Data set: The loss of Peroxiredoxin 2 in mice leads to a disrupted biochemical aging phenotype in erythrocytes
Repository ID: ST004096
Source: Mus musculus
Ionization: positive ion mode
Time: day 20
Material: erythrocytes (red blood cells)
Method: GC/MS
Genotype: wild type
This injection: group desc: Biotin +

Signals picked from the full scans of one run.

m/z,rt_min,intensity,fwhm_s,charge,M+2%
87.0,4.92,6.6e4,1,-,-
103.0,4.92,2.9e5,1,-,-
148.1,4.92,2.2e5,1,-,-
146.2,4.92,1.7e5,2,-,-
204.2,4.92,1.6e5,1,-,-
176.1,4.92,1.2e5,1,-,-
131.1,4.92,1.0e5,2,-,-
66.1,4.93,8.7e4,2,-,-
190.2,4.93,6.8e4,2,-,-
100.0,4.93,1.0e5,2,-,-
205.5,4.93,7.0e4,2,-,-
144.7,4.93,6.3e4,1,-,-
133.1,4.94,1.0e5,4,-,-
120.2,4.94,9.3e4,1,-,-
95.5,4.94,7.8e4,2,-,-
190.6,4.97,8.0e4,1,-,-
268.1,4.98,6.5e4,1,-,-
208.2,5.00,1.5e5,4,-,-
66.1,5.00,6.3e4,5,-,-
58.1,5.00,1.3e5,2,-,-
124.2,5.00,8.3e4,2,-,-
96.2,5.00,8.3e4,3,-,-
82.3,5.00,6.7e4,1,-,-
52.2,5.01,6.7e4,2,-,-
76.0,5.01,1.4e5,3,-,-
203.2,5.01,7.8e4,1,-,-
70.0,5.01,6.3e4,4,-,-
59.1,5.02,1.6e5,2,-,-
117.1,5.02,1.0e5,1,-,-
56.1,5.02,8.8e4,3,-,-
129.3,5.02,7.7e4,2,-,-
173.3,5.02,6.4e4,1,-,-
144.2,5.02,1.4e5,1,1,-
131.2,5.02,1.0e5,2,-,-
209.1,5.03,1.1e5,2,-,-
221.2,5.04,6.4e4,1,-,-
267.8,5.04,1.3e5,2,-,-
354.7,5.04,1.0e5,2,-,-
146.2,5.05,1.4e5,2,-,-
89.1,5.05,9.2e4,1,-,-
132.8,5.05,6.6e4,3,-,-
74.2,5.06,1.5e5,1,-,-
282.2,5.06,6.2e4,1,-,-
95.9,5.07,8.6e4,2,-,-
97.2,5.08,6.2e4,1,-,-
206.5,5.08,1.7e5,2,-,-
170.0,5.08,8.8e4,1,1,-
186.3,5.08,2.0e5,1,-,-
59.1,5.08,1.5e5,1,-,-
115.3,5.08,6.4e4,2,-,-
186.1,5.09,1.5e5,2,-,-
117.2,5.09,8.7e4,1,-,-
70.1,5.09,8.6e4,3,-,-
157.2,5.09,8.2e4,1,-,-
101.3,5.09,6.3e4,1,-,-
57.2,5.09,9.3e4,2,-,-
187.5,5.09,6.1e4,2,-,-
85.0,5.10,9.8e4,2,-,-
87.0,5.10,7.8e4,2,-,-
55.0,5.10,6.9e4,2,-,-
130.1,5.10,7.3e4,2,-,-
84.2,5.10,7.0e4,2,-,-
58.1,5.11,1.6e5,2,-,-
130.9,5.11,1.0e5,2,-,-
216.2,5.11,9.3e4,1,1,20
132.2,5.11,6.9e4,2,-,-
68.6,5.12,1.1e5,5,-,-
145.0,5.12,6.0e4,3,-,-
190.7,5.13,2.1e5,2,-,-
267.0,5.13,1.1e5,2,-,-
193.1,5.13,1.1e5,2,-,-
354.8,5.13,6.4e4,2,-,-
148.0,5.13,1.6e5,4,-,-
133.2,5.13,9.8e4,3,-,-
204.0,5.13,8.1e4,1,-,-
146.2,5.14,9.4e4,3,-,-
66.1,5.14,8.0e4,2,-,-
281.1,5.15,1.8e5,4,-,-
206.5,5.15,1.8e5,1,-,-
84.1,5.16,6.2e4,1,-,-
146.7,5.16,1.9e5,1,-,-
70.0,5.17,7.0e4,2,-,-
210.3,5.17,7.3e4,1,-,-
195.2,5.18,1.3e5,1,-,-
56.1,5.18,1.1e5,2,-,-
57.1,5.18,6.2e4,2,-,-
149.0,5.18,9.3e4,1,-,-
100.1,5.18,6.3e4,2,-,-
209.0,5.19,1.5e5,2,-,-
206.2,5.19,8.6e4,3,-,-
115.0,5.21,1.0e5,2,-,-
119.6,5.21,8.0e4,1,-,-
206.7,5.22,2.3e5,2,-,-
68.4,5.22,6.0e4,3,-,-
100.0,5.22,2.3e5,2,-,-
192.2,5.23,2.5e5,1,-,-
242.2,5.23,2.5e5,1,1,7
133.0,5.23,9.5e4,1,-,-
193.1,5.23,1.0e5,2,-,-
72.1,5.23,2.1e5,1,-,-
187.9,5.24,8.5e4,3,-,-
189.2,5.25,6.2e4,2,-,-
191.1,5.25,1.7e5,2,-,-
117.1,5.25,8.0e4,1,-,-
179.1,5.28,8.1e4,1,-,-
131.0,5.28,9.6e4,2,-,-
221.1,5.29,7.8e4,1,-,-
83.8,5.30,1.9e5,3,-,-
70.0,5.30,1.3e5,2,-,-
196.4,5.30,8.0e4,1,-,-
84.2,5.30,2.7e5,2,-,-
170.1,5.30,6.7e4,1,-,-
100.2,5.31,1.3e5,1,-,-
196.0,5.31,1.2e5,2,-,-
85.1,5.31,6.5e4,2,-,-
129.2,5.31,6.3e4,2,-,-
369.1,5.31,8.6e4,2,-,-
193.1,5.32,9.3e4,2,-,-
280.3,5.32,8.4e4,1,-,-
105.1,5.32,2.8e5,1,-,-
51.1,5.32,1.4e5,1,-,-
188.1,5.32,1.3e5,3,-,-
66.1,5.32,1.1e5,1,-,-
120.1,5.32,1.1e5,3,-,-
119.2,5.32,9.5e4,1,-,-
52.2,5.32,9.0e4,2,-,-
64.0,5.32,6.6e4,1,-,-
115.2,5.32,6.0e4,3,-,-
78.1,5.33,2.5e5,1,-,-
90.0,5.33,2.2e5,1,-,-
70.1,5.33,1.8e5,3,-,-
103.1,5.33,1.4e5,1,-,-
63.1,5.33,1.4e5,1,-,-
89.1,5.33,1.2e5,1,-,-
57.2,5.33,1.1e5,1,-,-
55.1,5.33,1.1e5,2,-,-
79.1,5.33,9.6e4,1,-,-
68.2,5.33,9.6e4,1,-,-
104.1,5.33,8.3e4,1,-,-
86.1,5.33,7.6e4,1,-,-
105.9,5.33,7.0e4,1,-,-
117.1,5.33,6.8e4,1,-,-
129.5,5.33,6.3e4,2,-,-
71.2,5.33,1.1e5,1,-,-
199.1,5.33,8.7e4,1,-,-
56.1,5.33,8.8e4,3,-,-
146.7,5.35,2.3e5,1,-,-
206.3,5.37,1.2e5,1,-,-
188.2,5.38,2.2e5,2,1,-
202.3,5.38,1.0e5,1,1,-
144.2,5.38,1.2e5,1,-,-
241.4,5.39,1.5e5,2,-,-
210.9,5.39,7.8e4,3,-,-
193.4,5.39,6.1e4,1,-,-
78.1,5.40,6.0e4,2,-,-
266.9,5.41,6.8e4,5,-,-
116.1,5.42,2.0e5,1,-,-
193.1,5.42,1.3e5,2,-,-
167.8,5.42,1.3e5,2,-,-
190.4,5.42,1.1e5,1,-,-
115.1,5.42,7.4e4,2,-,-
231.4,5.42,7.3e4,2,-,-
133.2,5.43,2.1e5,1,-,-
338.1,5.43,2.1e5,1,1,-
130.2,5.43,2.0e5,1,-,-
208.1,5.43,1.9e5,2,-,-
159.2,5.43,1.9e5,1,-,-
205.2,5.43,1.9e5,1,-,-
59.1,5.43,1.9e5,1,-,-
189.1,5.43,1.7e5,2,-,-
192.2,5.43,1.7e5,3,-,-
144.1,5.43,1.7e5,1,-,-
219.9,5.43,1.6e5,1,-,-
150.2,5.43,1.6e5,1,-,-
100.1,5.43,1.5e5,2,-,-
131.1,5.43,1.3e5,2,-,-
155.1,5.43,1.1e5,2,-,-
174.1,5.43,1.1e5,1,-,-
245.1,5.43,1.1e5,1,-,-
171.1,5.43,1.0e5,1,-,-
119.2,5.43,9.3e4,2,-,-
261.0,5.43,8.9e4,1,-,-
55.0,5.43,8.7e4,4,-,-
101.9,5.43,8.2e4,2,-,-
117.1,5.43,8.1e4,1,-,-
103.0,5.43,7.2e4,2,-,-
233.0,5.43,6.8e4,1,-,-
178.1,5.43,6.7e4,1,-,-
195.2,5.43,6.3e4,1,-,-
146.3,5.43,2.7e5,2,-,-
191.1,5.43,2.3e5,1,-,-
232.1,5.43,2.3e5,1,-,-
209.1,5.43,2.0e5,2,1,-
206.2,5.43,1.8e5,2,-,-
76.0,5.43,1.6e5,3,-,-
252.1,5.43,1.5e5,1,1,22
168.2,5.43,1.1e5,1,-,-
154.9,5.43,9.4e4,1,-,-
87.0,5.43,7.7e4,2,-,-
194.1,5.43,7.1e4,2,-,-
